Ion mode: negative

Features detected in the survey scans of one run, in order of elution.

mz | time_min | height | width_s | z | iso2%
890.210 | 7.19 | 7.2e4 | 6 | - | -
536.107 | 7.19 | 7.2e4 | 9 | - | -
403.070 | 7.19 | 6.3e4 | 9 | - | -
143.072 | 7.19 | 5.1e4 | 29 | - | -
537.091 | 7.19 | 4.8e4 | 10 | - | -
173.017 | 7.19 | 4.8e4 | 6 | - | -
223.046 | 7.21 | 4.5e5 | 7 | - | -
323.026 | 7.21 | 4.0e5 | 10 | 1 | -
247.027 | 7.21 | 3.1e5 | 6 | - | -
453.105 | 7.21 | 2.9e5 | 9 | - | -
293.052 | 7.21 | 2.1e5 | 9 | 1 | -
519.080 | 7.21 | 2.0e5 | 10 | 1 | -
415.074 | 7.21 | 2.0e5 | 6 | - | -
367.053 | 7.21 | 1.9e5 | 13 | - | -
493.101 | 7.21 | 1.4e5 | 28 | - | -
381.086 | 7.21 | 1.2e5 | 7 | - | -
349.053 | 7.21 | 1.0e5 | 6 | - | -
246.031 | 7.21 | 5.9e4 | 4 | - | -
465.070 | 7.21 | 5.0e4 | 22 | - | -
237.062 | 7.21 | 4.6e4 | 12 | - | -
341.037 | 7.21 | 6.8e5 | 9 | 1 | -
157.026 | 7.21 | 6.6e5 | 9 | - | -
393.084 | 7.21 | 5.6e5 | 9 | - | -
323.063 | 7.21 | 5.3e5 | 9 | 1 | -
127.004 | 7.21 | 4.4e5 | 13 | - | -
207.051 | 7.21 | 4.2e5 | 39 | - | -
436.079 | 7.21 | 3.5e5 | 11 | - | -
221.067 | 7.21 | 2.3e5 | 12 | - | -
143.035 | 7.21 | 2.2e5 | 10 | - | -
189.041 | 7.21 | 2.1e5 | 10 | - | -
380.052 | 7.21 | 2.0e5 | 9 | - | -
116.035 | 7.21 | 1.9e5 | 21 | - | -
277.057 | 7.21 | 1.6e5 | 9 | - | -
186.017 | 7.21 | 1.4e5 | 7 | - | -
348.075 | 7.21 | 1.1e5 | 8 | - | -
891.206 | 7.21 | 1.1e5 | 7 | - | -
333.047 | 7.21 | 8.9e4 | 6 | - | -
263.041 | 7.21 | 8.7e4 | 15 | - | -
481.101 | 7.21 | 8.5e4 | 9 | - | -
403.033 | 7.21 | 8.2e4 | 7 | - | -
132.030 | 7.21 | 8.0e4 | 12 | - | -
129.025 | 7.21 | 7.9e4 | 13 | - | -
339.058 | 7.21 | 7.6e4 | 8 | - | -
435.095 | 7.21 | 7.3e4 | 9 | - | -
418.068 | 7.21 | 6.9e4 | 6 | - | -
180.990 | 7.21 | 6.6e4 | 27 | - | -
361.042 | 7.21 | 6.4e4 | 9 | - | -
467.069 | 7.21 | 6.1e4 | 9 | - | -
173.046 | 7.21 | 6.0e4 | 9 | - | -
387.038 | 7.21 | 5.9e4 | 7 | - | -
432.083 | 7.21 | 5.8e4 | 6 | - | -
251.078 | 7.21 | 5.5e4 | 9 | - | -
320.099 | 7.21 | 5.5e4 | 9 | - | -
231.032 | 7.21 | 5.5e4 | 7 | - | -
318.053 | 7.21 | 5.4e4 | 7 | - | -
284.032 | 7.21 | 4.7e4 | 9 | - | -
350.079 | 7.21 | 4.5e4 | 12 | - | -
469.101 | 7.23 | 5.3e5 | 7 | 1 | -
259.046 | 7.23 | 2.8e5 | 9 | - | -
436.092 | 7.23 | 2.1e5 | 9 | - | -
491.086 | 7.23 | 1.4e5 | 7 | 1 | -
259.130 | 7.23 | 1.4e5 | 9 | - | -
305.052 | 7.23 | 1.3e5 | 33 | - | -
468.105 | 7.23 | 1.2e5 | 7 | - | -
346.060 | 7.23 | 8.5e4 | 9 | - | -
447.060 | 7.23 | 6.2e4 | 9 | - | -
467.086 | 7.23 | 5.3e4 | 10 | - | -
509.096 | 7.23 | 4.7e4 | 9 | - | -
169.015 | 7.24 | 5.9e5 | 9 | - | -
275.041 | 7.24 | 5.7e5 | 9 | 1 | -
288.976 | 7.24 | 5.1e5 | 6 | - | -
441.070 | 7.24 | 4.5e5 | 21 | 1 | -
274.057 | 7.24 | 4.4e5 | 9 | 1 | -
394.069 | 7.24 | 4.1e5 | 15 | - | -
365.054 | 7.24 | 3.9e5 | 8 | 1 | -
113.036 | 7.24 | 3.6e5 | 13 | - | -
219.015 | 7.24 | 3.3e5 | 15 | - | -
304.068 | 7.24 | 3.1e5 | 12 | - | -
395.084 | 7.24 | 2.9e5 | 9 | 1 | -
333.028 | 7.24 | 2.9e5 | 19 | - | -
319.049 | 7.24 | 2.8e5 | 7 | - | -
291.036 | 7.24 | 2.3e5 | 10 | - | -
393.049 | 7.24 | 2.3e5 | 14 | - | -
245.031 | 7.24 | 2.1e5 | 12 | - | -
349.023 | 7.24 | 2.1e5 | 10 | - | -
236.005 | 7.24 | 1.9e5 | 9 | - | -
421.080 | 7.24 | 1.9e5 | 51 | - | -
367.070 | 7.24 | 1.8e5 | 7 | - | -
351.039 | 7.24 | 1.7e5 | 9 | - | -
321.064 | 7.24 | 1.7e5 | 9 | - | -
149.009 | 7.24 | 1.7e5 | 13 | - | -
142.015 | 7.24 | 1.7e5 | 21 | - | -
823.108 | 7.24 | 1.5e5 | 9 | - | -
317.016 | 7.24 | 1.4e5 | 9 | - | -
375.039 | 7.24 | 1.4e5 | 12 | - | -
344.063 | 7.24 | 1.4e5 | 9 | - | -
291.053 | 7.24 | 1.4e5 | 6 | - | -
406.068 | 7.24 | 1.4e5 | 6 | - | -
435.059 | 7.24 | 1.3e5 | 6 | - | -
161.046 | 7.24 | 1.2e5 | 10 | - | -
293.033 | 7.24 | 1.2e5 | 6 | - | -
305.016 | 7.24 | 1.2e5 | 9 | - | -
171.067 | 7.24 | 1.1e5 | 12 | - | -
141.020 | 7.24 | 1.1e5 | 25 | - | -
453.071 | 7.24 | 9.4e4 | 6 | - | -
157.015 | 7.24 | 9.1e4 | 10 | - | -
126.020 | 7.24 | 9.0e4 | 37 | - | -
335.063 | 7.24 | 9.0e4 | 9 | - | -
321.028 | 7.24 | 8.7e4 | 7 | - | -
432.060 | 7.24 | 8.6e4 | 15 | - | -
201.004 | 7.24 | 8.1e4 | 12 | - | -
504.081 | 7.24 | 8.0e4 | 10 | - | -
279.073 | 7.24 | 7.9e4 | 25 | - | -
523.075 | 7.24 | 7.8e4 | 7 | - | -
449.075 | 7.24 | 7.7e4 | 6 | - | -
193.036 | 7.24 | 7.6e4 | 9 | - | -
281.016 | 7.24 | 7.6e4 | 4 | - | -
344.042 | 7.24 | 7.3e4 | 7 | - | -
139.999 | 7.24 | 7.2e4 | 7 | - | -
389.018 | 7.24 | 6.9e4 | 15 | - | -
332.032 | 7.24 | 6.8e4 | 21 | - | -
363.075 | 7.24 | 6.7e4 | 7 | - | -
330.065 | 7.24 | 6.7e4 | 12 | - | -
347.044 | 7.24 | 6.6e4 | 12 | - | -
385.064 | 7.24 | 6.1e4 | 12 | - | -
226.047 | 7.24 | 5.8e4 | 6 | - | -
332.044 | 7.24 | 5.8e4 | 9 | - | -
258.062 | 7.24 | 5.6e4 | 9 | - | -
229.036 | 7.24 | 5.5e4 | 7 | - | -
452.073 | 7.24 | 5.5e4 | 4 | - | -
249.062 | 7.24 | 5.2e4 | 12 | - | -
492.105 | 7.24 | 5.0e4 | 9 | - | -
215.057 | 7.24 | 4.8e4 | 7 | - | -
375.058 | 7.24 | 4.7e4 | 16 | - | -
293.998 | 7.24 | 4.6e4 | 27 | - | -
392.064 | 7.26 | 1.1e5 | 14 | - | -
345.047 | 7.26 | 9.5e4 | 8 | - | -
287.041 | 7.26 | 7.1e4 | 16 | - | -
440.074 | 7.26 | 6.7e4 | 12 | - | -
367.034 | 7.26 | 5.3e4 | 10 | - | -
351.075 | 7.26 | 2.1e5 | 13 | - | -
407.029 | 7.26 | 2.0e5 | 19 | - | -
270.102 | 7.26 | 1.9e5 | 71 | - | -
389.053 | 7.26 | 1.5e5 | 16 | - | -
191.011 | 7.26 | 1.5e5 | 9 | - | -
100.012 | 7.26 | 1.4e5 | 49 | - | -
289.038 | 7.26 | 1.1e5 | 9 | - | -
421.044 | 7.26 | 1.1e5 | 3 | - | -
599.021 | 7.26 | 9.1e4 | 5 | - | -
391.054 | 7.26 | 8.9e4 | 3 | - | -
182.994 | 7.26 | 8.6e4 | 16 | - | -
859.180 | 7.26 | 8.5e4 | 10 | - | -
404.065 | 7.26 | 8.4e4 | 9 | - | -
188.021 | 7.26 | 7.0e4 | 12 | - | -
229.047 | 7.26 | 6.8e4 | 11 | - | -
335.028 | 7.26 | 5.8e4 | 15 | - | -
507.080 | 7.26 | 5.4e4 | 4 | - | -
353.037 | 7.28 | 1.6e5 | 13 | - | -
537.073 | 7.28 | 1.1e5 | 9 | - | -
451.091 | 7.28 | 6.9e4 | 31 | - | -
281.052 | 7.28 | 6.8e4 | 10 | - | -
191.028 | 7.29 | 1.3e5 | 24 | - | -
361.023 | 7.29 | 1.2e5 | 12 | - | -
901.140 | 7.29 | 1.2e5 | 15 | - | -
274.029 | 7.29 | 7.0e4 | 5 | - | -
360.039 | 7.29 | 6.6e4 | 12 | - | -
654.105 | 7.29 | 5.0e4 | 15 | - | -
350.042 | 7.29 | 4.5e4 | 12 | - | -
71.014 | 7.31 | 5.6e5 | 16 | - | -
217.016 | 7.31 | 2.0e5 | 25 | - | -
905.186 | 7.31 | 2.0e5 | 16 | 1 | -
151.061 | 7.31 | 1.9e5 | 13 | - | -
868.119 | 7.31 | 1.3e5 | 22 | - | -
870.118 | 7.31 | 1.1e5 | 16 | - | -
655.104 | 7.31 | 1.0e5 | 11 | - | -
378.037 | 7.31 | 6.6e4 | 16 | - | -
317.052 | 7.31 | 6.2e4 | 9 | - | -
157.087 | 7.31 | 5.4e4 | 27 | - | -
379.070 | 7.31 | 5.0e4 | 6 | - | -
245.078 | 7.31 | 5.0e4 | 7 | - | -
289.021 | 7.33 | 1.5e5 | 13 | - | -
114.020 | 7.34 | 3.3e5 | 22 | - | -
113.996 | 7.34 | 1.3e5 | 12 | - | -
104.035 | 7.34 | 8.9e4 | 19 | - | -
904.188 | 7.34 | 8.6e4 | 15 | - | -
307.031 | 7.34 | 8.5e4 | 10 | - | -
100.986 | 7.34 | 7.4e4 | 15 | - | -
94.030 | 7.34 | 5.9e4 | 10 | - | -
374.054 | 7.36 | 1.7e5 | 14 | - | -
290.052 | 7.36 | 6.5e4 | 15 | - | -
423.030 | 7.36 | 6.3e4 | 23 | - | -
406.032 | 7.36 | 5.6e4 | 12 | - | -
193.024 | 7.36 | 4.3e5 | 55 | - | -
392.049 | 7.36 | 1.2e5 | 32 | - | -
86.025 | 7.36 | 7.9e4 | 16 | - | -
346.031 | 7.36 | 6.6e4 | 13 | - | -
439.055 | 7.36 | 6.0e4 | 30 | - | -
112.040 | 7.36 | 5.9e4 | 24 | - | -
636.074 | 7.36 | 5.6e4 | 15 | - | -
315.017 | 7.36 | 5.4e4 | 9 | - | -
623.075 | 7.36 | 5.4e4 | 18 | - | -
404.053 | 7.39 | 3.2e5 | 43 | - | -
88.004 | 7.39 | 2.6e5 | 18 | - | -
189.091 | 7.39 | 1.4e5 | 15 | - | -
272.041 | 7.39 | 9.8e4 | 13 | - | -
126.905 | 7.39 | 9.8e4 | 10 | - | -
425.004 | 7.39 | 9.5e4 | 18 | - | -
406.993 | 7.39 | 9.4e4 | 7 | - | -
129.057 | 7.39 | 8.4e4 | 24 | - | -
246.026 | 7.39 | 7.3e4 | 3 | - | -
418.044 | 7.39 | 7.0e4 | 35 | - | -
129.092 | 7.39 | 5.9e4 | 16 | - | -
157.051 | 7.39 | 5.2e4 | 16 | - | -
449.057 | 7.39 | 4.9e4 | 4 | - | -
637.072 | 7.41 | 1.5e5 | 27 | - | -
411.049 | 7.41 | 1.0e5 | 16 | - | -
228.052 | 7.41 | 9.9e4 | 15 | - | -
105.019 | 7.41 | 6.1e5 | 6 | - | -
505.064 | 7.41 | 5.6e4 | 21 | - | -
869.116 | 7.44 | 2.5e5 | 21 | - | -
187.098 | 7.44 | 1.0e5 | 12 | - | -
186.087 | 7.44 | 7.6e4 | 10 | - | -
127.040 | 7.44 | 6.3e4 | 22 | - | -
227.202 | 7.44 | 5.6e4 | 15 | - | -
463.080 | 7.44 | 5.2e4 | 19 | - | -
460.079 | 7.46 | 3.2e5 | 21 | - | -
265.057 | 7.46 | 2.9e5 | 15 | 1 | -
243.051 | 7.46 | 1.7e5 | 18 | - | -
128.981 | 7.46 | 9.2e4 | 27 | - | -
477.070 | 7.46 | 9.2e4 | 24 | - | -
191.032 | 7.46 | 7.1e4 | 13 | - | -
462.079 | 7.48 | 2.2e5 | 22 | - | -
469.084 | 7.48 | 9.3e4 | 24 | - | -
364.083 | 7.48 | 6.4e4 | 11 | - | -
88.004 | 7.49 | 3.8e5 | 6 | - | -
402.062 | 7.49 | 2.8e5 | 55 | - | -
205.036 | 7.49 | 1.9e5 | 30 | - | -
215.020 | 7.49 | 1.7e5 | 13 | - | -
113.024 | 7.49 | 1.5e5 | 51 | - | -
96.970 | 7.49 | 6.3e4 | 13 | - | -
101.061 | 7.49 | 5.0e4 | 13 | - | -
201.041 | 7.51 | 1.8e5 | 22 | - | -
359.043 | 7.51 | 1.3e5 | 12 | - | -
172.034 | 7.51 | 1.3e5 | 21 | - | -
287.058 | 7.51 | 1.2e5 | 20 | - | -
784.156 | 7.51 | 1.1e5 | 12 | - | -
86.033 | 7.51 | 6.7e4 | 7 | - | -
199.037 | 7.51 | 5.9e4 | 10 | - | -
276.073 | 7.51 | 4.6e4 | 19 | - | -
125.025 | 7.51 | 4.5e4 | 12 | - | -
303.053 | 7.53 | 5.0e4 | 16 | - | -
72.993 | 7.54 | 4.8e5 | 15 | - | -
478.088 | 7.54 | 1.6e5 | 22 | - | -
176.020 | 7.54 | 1.2e5 | 28 | - | -
100.987 | 7.54 | 8.9e4 | 16 | - | -
655.080 | 7.54 | 7.6e4 | 46 | - | -
353.093 | 7.54 | 6.8e4 | 27 | - | -
129.058 | 7.54 | 6.2e4 | 21 | - | -
531.117 | 7.56 | 1.3e5 | 15 | 1 | -
217.036 | 7.56 | 6.7e5 | 15 | - | -
83.014 | 7.56 | 5.8e5 | 30 | - | -
297.047 | 7.56 | 4.5e5 | 13 | - | -
476.086 | 7.56 | 3.8e5 | 18 | - | -
322.047 | 7.56 | 3.6e5 | 15 | - | -
453.089 | 7.56 | 3.5e5 | 19 | - | -
273.043 | 7.56 | 3.4e5 | 8 | 1 | -
374.079 | 7.56 | 2.3e5 | 12 | - | -
487.095 | 7.56 | 2.1e5 | 21 | 1 | -
259.027 | 7.56 | 1.5e5 | 16 | - | -
475.090 | 7.56 | 1.4e5 | 18 | - | -
478.103 | 7.56 | 1.3e5 | 17 | 1 | -
276.041 | 7.56 | 1.2e5 | 13 | - | -
153.020 | 7.56 | 9.1e4 | 18 | - | -
244.047 | 7.56 | 8.5e4 | 39 | - | -
272.047 | 7.56 | 8.5e4 | 6 | - | -
161.046 | 7.56 | 7.7e4 | 31 | - | -
260.054 | 7.56 | 7.2e4 | 16 | - | -
417.049 | 7.56 | 6.9e4 | 9 | - | -
261.043 | 7.56 | 5.4e4 | 13 | - | -
144.968 | 7.56 | 5.0e4 | 21 | - | -
189.041 | 7.56 | 4.5e4 | 17 | - | -
322.059 | 7.58 | 1.9e5 | 15 | - | -
471.099 | 7.58 | 1.8e5 | 18 | - | -
293.033 | 7.58 | 9.6e4 | 17 | - | -
352.089 | 7.59 | 3.5e5 | 45 | - | -
207.034 | 7.59 | 2.3e5 | 25 | - | -
279.036 | 7.59 | 1.7e5 | 15 | - | -
331.050 | 7.59 | 1.0e5 | 39 | - | -
208.047 | 7.59 | 9.2e4 | 49 | - | -
410.059 | 7.59 | 9.2e4 | 19 | - | -
221.036 | 7.59 | 7.1e4 | 9 | - | -
886.139 | 7.59 | 7.1e4 | 36 | - | -
152.036 | 7.59 | 5.9e4 | 36 | - | -
477.089 | 7.61 | 8.1e4 | 16 | - | -
339.003 | 7.61 | 6.0e4 | 13 | - | -
100.041 | 7.61 | 4.6e4 | 7 | - | -
319.048 | 7.64 | 2.7e5 | 40 | - | -
220.035 | 7.64 | 2.7e5 | 9 | - | -
438.070 | 7.64 | 1.7e5 | 23 | - | -
321.028 | 7.64 | 1.5e5 | 14 | - | -
304.049 | 7.64 | 1.4e5 | 16 | - | -
407.048 | 7.64 | 1.2e5 | 26 | - | -
131.016 | 7.64 | 9.2e4 | 16 | - | -
105.023 | 7.64 | 7.3e4 | 7 | - | -
105.016 | 7.64 | 7.1e4 | 7 | - | -
105.048 | 7.64 | 6.4e4 | 10 | - | -
332.044 | 7.64 | 6.3e4 | 10 | - | -
143.072 | 7.64 | 5.9e4 | 18 | - | -
130.051 | 7.64 | 5.6e4 | 14 | - | -
104.036 | 7.64 | 5.4e4 | 7 | - | -
101.005 | 7.64 | 4.8e4 | 6 | - | -
250.046 | 7.64 | 4.7e4 | 13 | - | -
258.031 | 7.64 | 4.5e4 | 12 | - | -
333.047 | 7.66 | 5.3e4 | 19 | - | -
277.038 | 7.66 | 5.0e5 | 14 | 1 | -
398.059 | 7.66 | 2.9e5 | 38 | 1 | -
416.069 | 7.66 | 1.4e5 | 23 | - | -
248.046 | 7.66 | 1.1e5 | 15 | - | -
253.003 | 7.66 | 8.1e4 | 10 | - | -
189.022 | 7.66 | 7.1e4 | 15 | - | -
149.046 | 7.66 | 6.7e4 | 21 | - | -
172.958 | 7.66 | 6.2e4 | 16 | - | -
247.027 | 7.66 | 5.4e4 | 12 | - | -
298.050 | 7.66 | 5.0e4 | 12 | - | -
351.058 | 7.66 | 5.0e4 | 6 | - | -
421.055 | 7.68 | 1.3e5 | 13 | - | -
233.047 | 7.68 | 8.1e4 | 13 | - | -
422.076 | 7.69 | 5.6e5 | 30 | - | -
87.020 | 7.69 | 4.8e5 | 17 | - | -
442.091 | 7.69 | 1.2e5 | 25 | - | -
420.060 | 7.69 | 8.8e4 | 21 | - | -
217.047 | 7.69 | 8.0e4 | 17 | - | -
128.983 | 7.69 | 6.4e4 | 9 | - | -
424.053 | 7.71 | 1.8e5 | 17 | - | -
505.105 | 7.71 | 9.2e4 | 23 | - | -
129.025 | 7.71 | 7.6e4 | 8 | - | -
439.075 | 7.71 | 5.1e4 | 31 | - | -
441.090 | 7.74 | 3.7e5 | 40 | - | -
171.067 | 7.74 | 5.2e4 | 18 | - | -
868.118 | 7.74 | 4.7e4 | 9 | - | -
443.068 | 7.76 | 8.2e4 | 21 | - | -
157.087 | 7.76 | 4.8e4 | 12 | - | -
208.035 | 7.76 | 4.5e4 | 18 | - | -
439.090 | 7.78 | 5.7e5 | 42 | - | -
253.093 | 7.79 | 1.3e5 | 11 | - | -
245.044 | 7.79 | 5.9e4 | 12 | - | -
127.040 | 7.79 | 5.8e4 | 23 | - | -
87.045 | 7.79 | 5.4e4 | 8 | - | -
157.015 | 7.81 | 7.0e4 | 12 | - | -
72.993 | 7.84 | 4.5e5 | 5 | - | -
523.075 | 7.84 | 7.4e4 | 20 | - | -
164.057 | 7.84 | 5.2e4 | 15 | - | -
330.047 | 7.86 | 6.8e5 | 24 | - | -
468.105 | 7.86 | 4.4e5 | 11 | - | -
382.064 | 7.86 | 1.2e5 | 34 | - | -
191.028 | 7.86 | 1.2e5 | 16 | - | -
351.022 | 7.86 | 9.5e4 | 19 | - | -
86.025 | 7.86 | 7.2e4 | 31 | - | -
541.085 | 7.86 | 5.3e4 | 14 | - | -
377.073 | 7.86 | 5.0e4 | 21 | - | -
305.016 | 7.86 | 4.8e4 | 9 | - | -
129.056 | 7.86 | 4.6e4 | 9 | - | -
244.986 | 7.86 | 4.5e4 | 9 | - | -
385.064 | 7.88 | 7.9e4 | 6 | - | -
426.070 | 7.89 | 5.8e5 | 24 | 1 | 6
151.040 | 7.89 | 3.7e5 | 48 | - | -
332.063 | 7.89 | 2.0e5 | 3 | - | -
367.053 | 7.89 | 1.9e5 | 5 | - | -
191.012 | 7.89 | 1.6e5 | 17 | - | -
95.980 | 7.89 | 1.3e5 | 34 | - | -
84.009 | 7.89 | 1.2e5 | 48 | - | -
425.074 | 7.89 | 1.1e5 | 13 | - | -
129.014 | 7.89 | 9.5e4 | 12 | - | -
172.958 | 7.89 | 9.3e4 | 10 | - | -
131.035 | 7.89 | 8.7e4 | 27 | - | -
96.978 | 7.89 | 7.8e4 | 36 | - | -
375.038 | 7.89 | 7.2e4 | 18 | - | -
407.076 | 7.89 | 5.8e4 | 6 | - | -
246.026 | 7.89 | 5.2e4 | 5 | - | -
436.055 | 7.89 | 4.6e4 | 15 | - | -
470.105 | 7.91 | 2.9e5 | 11 | - | -
426.058 | 7.91 | 2.3e5 | 33 | - | -
191.089 | 7.91 | 8.9e4 | 36 | - | -
423.037 | 7.91 | 8.6e4 | 6 | - | -
135.045 | 7.91 | 4.9e4 | 10 | - | -
83.014 | 7.94 | 5.9e5 | 15 | - | -
303.036 | 7.94 | 3.0e5 | 18 | - | -
158.994 | 7.94 | 1.2e5 | 45 | - | -
425.086 | 7.94 | 9.2e4 | 6 | - | -
152.981 | 7.94 | 8.8e4 | 36 | - | -
394.044 | 7.94 | 6.8e4 | 30 | - | -
115.040 | 7.94 | 6.2e4 | 14 | - | -
361.040 | 7.94 | 6.2e4 | 33 | - | -
145.061 | 7.94 | 6.0e4 | 33 | - | -
201.004 | 7.94 | 5.9e4 | 21 | - | -
143.035 | 7.94 | 4.7e4 | 17 | - | -
371.048 | 7.96 | 2.8e5 | 18 | 1 | -
397.044 | 7.96 | 1.8e5 | 16 | - | -
191.029 | 7.96 | 1.5e5 | 10 | - | -
425.004 | 7.96 | 1.3e5 | 18 | - | -
